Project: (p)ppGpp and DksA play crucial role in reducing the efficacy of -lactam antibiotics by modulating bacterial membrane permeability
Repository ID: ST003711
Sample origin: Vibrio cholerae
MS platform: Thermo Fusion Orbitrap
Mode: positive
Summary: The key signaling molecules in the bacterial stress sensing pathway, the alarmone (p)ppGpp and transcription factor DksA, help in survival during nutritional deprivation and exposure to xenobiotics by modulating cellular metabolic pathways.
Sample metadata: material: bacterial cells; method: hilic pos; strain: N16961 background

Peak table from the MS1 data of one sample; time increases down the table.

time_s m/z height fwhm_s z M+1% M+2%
1265 403.1108 5.9e3 66 - - -
1267 706.3536 6.2e3 50 - - -
1267 230.8101 6.0e3 59 - - -
1268 155.1543 1.0e4 34 - - -
1268 84.0445 6.3e3 71 - - -
1268 136.0758 6.2e3 30 - - -
1268 458.6002 5.7e3 14 - - -
1270 215.2231 2.0e4 169 - - -
1270 390.7289 7.8e3 89 - - -
1270 674.4063 6.3e3 48 - - -
1272 372.3191 6.5e3 59 - - -
1274 407.6918 5.8e3 41 - - -
1276 721.3932 8.0e3 119 - - -
1276 191.1179 6.5e3 30 - - -
1276 512.5645 5.8e3 16 - - -
1277 246.1601 7.9e3 23 - - -
1277 567.5364 6.6e3 66 - - -
1277 703.4219 5.9e3 43 - - -
1279 629.4895 7.9e3 119 - - -
1279 184.1808 7.1e3 94 - - -
1279 372.7576 6.8e3 18 - - -
1279 179.1262 6.2e3 36 - - -
1281 198.1601 8.7e3 64 - - -
1281 969.1752 6.2e3 12 - - -
1283 192.1383 1.7e4 51 - - -
1283 86.0602 6.1e3 73 - - -
1284 330.9488 8.2e3 121 - - -
1284 524.5436 6.6e3 36 - - -
1284 631.4868 6.4e3 28 - - -
1286 464.6613 7.1e3 62 - - -
1286 627.4923 6.3e3 50 - - -
1290 136.1050 7.7e3 39 - - -
1290 228.8130 7.1e3 98 - - -
1290 614.4501 6.6e3 20 - - -
1291 178.1227 4.6e4 60 - - -
1291 232.1445 6.1e3 46 - - -
1291 137.1074 6.0e3 44 - - -
1293 190.8232 7.4e3 48 - - -
1293 606.4655 6.9e3 55 - - -
1293 185.1478 6.4e3 76 - - -
1293 438.3790 6.2e3 37 - - -
1295 680.3979 6.9e3 44 - - -
1295 403.6970 6.4e3 39 - - -
1297 207.1591 6.0e3 75 - - -
1299 289.2374 6.5e3 92 - - -
1300 184.1445 5.7e4 121 - - -
1300 263.2493 6.4e3 16 - - -
1300 190.8230 6.0e3 51 - - -
1302 101.1074 9.0e3 142 - - -
1304 473.2648 2.3e4 9 - - -
1304 453.1676 1.8e4 14 - - -
1304 394.2895 1.7e4 41 - - -
1304 218.1540 6.2e3 28 - - -
1306 143.1180 9.0e4 117 1 11 -
1306 376.2595 1.5e4 14 - - -
1306 434.3127 1.1e4 11 - - -
1306 994.0984 5.7e3 21 - - -
1307 556.2754 6.2e3 75 - - -
1311 178.1339 1.7e4 30 - - -
1313 86.0602 6.1e3 53 - - -
1315 444.4050 6.7e3 28 - - -
1316 953.2007 6.3e3 30 - - -
1318 567.5364 6.1e3 25 - - -
1318 282.2792 5.8e3 75 - - -
1320 433.2416 7.6e3 133 - - -
1320 425.6632 6.3e3 85 - - -
1322 99.0554 5.9e3 34 - - -
1322 122.0965 5.8e3 20 - - -
1322 538.1626 5.8e3 27 - - -
1325 570.4577 6.2e3 14 - - -
1327 128.1435 2.2e4 37 - - -
1327 627.4923 6.3e3 37 - - -
1327 372.7576 6.1e3 25 - - -
1332 976.1275 6.4e3 99 - - -
1332 204.9276 6.2e3 12 - - -
1334 329.1726 6.4e3 20 - - -
1336 133.0860 6.2e3 71 - - -
1345 855.5781 6.9e3 27 - - -
1347 390.7288 7.1e3 21 - - -
1348 955.1983 7.1e3 23 - - -
1348 988.1074 5.6e3 14 - - -
1352 909.3448 6.3e3 46 - - -
1355 867.4862 6.0e3 20 - - -
1355 250.7791 5.9e3 21 - - -
1355 964.2190 5.8e3 11 - - -
1355 251.9811 5.7e3 18 - - -
1357 969.1748 6.7e3 23 - - -
1361 538.1630 6.5e3 14 - - -
